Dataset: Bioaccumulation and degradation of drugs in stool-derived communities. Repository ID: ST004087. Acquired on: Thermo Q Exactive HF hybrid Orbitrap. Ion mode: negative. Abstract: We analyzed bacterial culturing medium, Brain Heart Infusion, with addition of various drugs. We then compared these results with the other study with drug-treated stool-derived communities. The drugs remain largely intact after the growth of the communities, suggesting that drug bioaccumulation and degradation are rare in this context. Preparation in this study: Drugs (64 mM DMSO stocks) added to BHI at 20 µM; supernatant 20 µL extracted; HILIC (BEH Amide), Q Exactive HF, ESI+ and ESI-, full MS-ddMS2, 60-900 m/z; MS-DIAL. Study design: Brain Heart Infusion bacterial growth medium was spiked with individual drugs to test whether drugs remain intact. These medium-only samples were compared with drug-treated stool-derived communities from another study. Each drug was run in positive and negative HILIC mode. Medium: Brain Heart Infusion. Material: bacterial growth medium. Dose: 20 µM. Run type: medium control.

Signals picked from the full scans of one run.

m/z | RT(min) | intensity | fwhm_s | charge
292.115 | 0.73 | 3.8e5 | 3 | -
112.040 | 0.73 | 2.2e5 | 8 | -
362.993 | 0.73 | 1.7e5 | 2 | -
218.013 | 0.73 | 1.1e6 | 3 | -
87.008 | 0.73 | 5.6e5 | 8 | -
209.066 | 0.73 | 5.6e5 | 3 | -
184.097 | 0.73 | 4.1e5 | 4 | -
320.074 | 0.73 | 3.4e5 | 4 | -
144.959 | 0.73 | 1.9e5 | 3 | -
254.013 | 0.73 | 1.6e5 | 3 | -
171.012 | 0.74 | 1.3e6 | 7 | 1
94.994 | 0.74 | 1.1e6 | 3 | -
144.991 | 0.74 | 6.2e5 | 42 | -
216.056 | 0.74 | 6.1e5 | 3 | -
176.997 | 0.74 | 4.1e5 | 19 | -
268.060 | 0.74 | 3.6e5 | 3 | -
246.078 | 0.74 | 3.5e5 | 7 | -
332.125 | 0.74 | 2.6e5 | 6 | -
183.071 | 0.74 | 2.5e5 | 2 | -
233.028 | 0.74 | 2.4e5 | 2 | -
199.108 | 0.74 | 1.5e5 | 8 | -
385.188 | 0.74 | 1.5e5 | 6 | -
368.219 | 0.74 | 1.4e5 | 5 | -
278.125 | 0.74 | 1.4e5 | 3 | -
315.156 | 0.74 | 1.4e5 | 7 | -
253.119 | 0.74 | 1.4e5 | 11 | -
305.216 | 0.74 | 1.3e5 | 6 | -
180.066 | 0.75 | 1.0e6 | 18 | 1
175.061 | 0.75 | 6.6e5 | 7 | -
125.035 | 0.75 | 5.4e5 | 5 | -
175.097 | 0.75 | 5.3e5 | 3 | -
71.013 | 0.75 | 5.0e5 | 4 | -
527.252 | 0.75 | 4.7e5 | 5 | 1
290.034 | 0.75 | 3.9e5 | 5 | -
208.061 | 0.75 | 3.6e5 | 7 | -
342.172 | 0.75 | 2.9e5 | 3 | -
159.007 | 0.75 | 2.9e5 | 7 | -
286.120 | 0.75 | 2.6e5 | 6 | -
170.045 | 0.75 | 2.2e5 | 5 | -
249.098 | 0.75 | 2.2e5 | 3 | -
289.141 | 0.75 | 2.0e5 | 6 | -
291.200 | 0.75 | 1.9e5 | 5 | -
277.184 | 0.75 | 1.9e5 | 5 | -
242.093 | 0.75 | 1.7e5 | 6 | -
231.068 | 0.75 | 1.4e5 | 3 | -
119.034 | 0.76 | 1.5e6 | 4 | -
250.072 | 0.76 | 9.5e5 | 4 | 1
246.067 | 0.76 | 7.6e5 | 3 | -
245.093 | 0.76 | 7.2e5 | 3 | -
155.011 | 0.76 | 3.6e5 | 4 | -
147.026 | 0.76 | 3.6e5 | 4 | -
243.099 | 0.76 | 3.6e5 | 9 | -
152.035 | 0.76 | 3.0e5 | 5 | -
190.018 | 0.76 | 2.7e5 | 5 | -
134.864 | 0.76 | 1.6e5 | 6 | -
157.008 | 0.76 | 1.5e5 | 3 | -
281.025 | 0.76 | 1.4e5 | 7 | -
303.125 | 0.76 | 4.0e5 | 4 | -
145.031 | 0.76 | 2.1e5 | 3 | -
132.867 | 0.76 | 2.0e5 | 10 | -
371.183 | 0.76 | 1.4e5 | 6 | -
250.109 | 0.77 | 9.7e5 | 4 | 1
183.071 | 0.77 | 5.5e5 | 5 | -
216.930 | 0.77 | 4.3e5 | 3 | -
411.103 | 0.77 | 3.6e5 | 3 | -
91.054 | 0.77 | 2.5e5 | 5 | -
386.198 | 0.77 | 2.1e5 | 4 | -
230.960 | 0.77 | 1.8e5 | 2 | -
289.121 | 0.77 | 1.6e5 | 12 | -
83.013 | 0.77 | 1.5e5 | 4 | -
348.170 | 0.77 | 1.4e5 | 4 | -
253.002 | 0.78 | 1.4e6 | 3 | -
87.044 | 0.78 | 8.7e5 | 2 | -
303.084 | 0.78 | 3.0e5 | 5 | -
345.135 | 0.78 | 1.7e5 | 4 | -
174.077 | 0.78 | 1.4e6 | 2 | 1
358.167 | 0.78 | 2.9e5 | 2 | -
173.056 | 0.78 | 2.6e5 | 2 | -
214.072 | 0.78 | 2.0e5 | 9 | -
154.050 | 0.78 | 1.9e5 | 6 | -
217.091 | 0.78 | 1.9e5 | 7 | -
207.008 | 0.78 | 1.5e5 | 20 | -
272.114 | 0.78 | 1.4e5 | 7 | -
376.157 | 0.79 | 9.7e5 | 4 | 1
255.135 | 0.79 | 4.8e5 | 7 | -
496.283 | 0.79 | 3.3e5 | 4 | -
127.000 | 0.79 | 3.3e5 | 10 | -
184.079 | 0.79 | 3.2e5 | 6 | -
237.041 | 0.79 | 3.1e5 | 5 | -
317.125 | 0.79 | 3.1e5 | 2 | -
221.056 | 0.79 | 2.6e5 | 3 | -
441.168 | 0.79 | 2.4e5 | 4 | -
195.077 | 0.79 | 2.3e5 | 5 | -
80.964 | 0.79 | 1.9e5 | 3 | -
134.060 | 0.79 | 1.7e5 | 3 | -
252.037 | 0.79 | 1.5e5 | 5 | -
345.921 | 0.79 | 1.4e5 | 4 | -
213.124 | 0.79 | 1.4e5 | 7 | -
309.101 | 0.80 | 1.3e6 | 4 | 1
251.070 | 0.80 | 7.3e5 | 5 | -
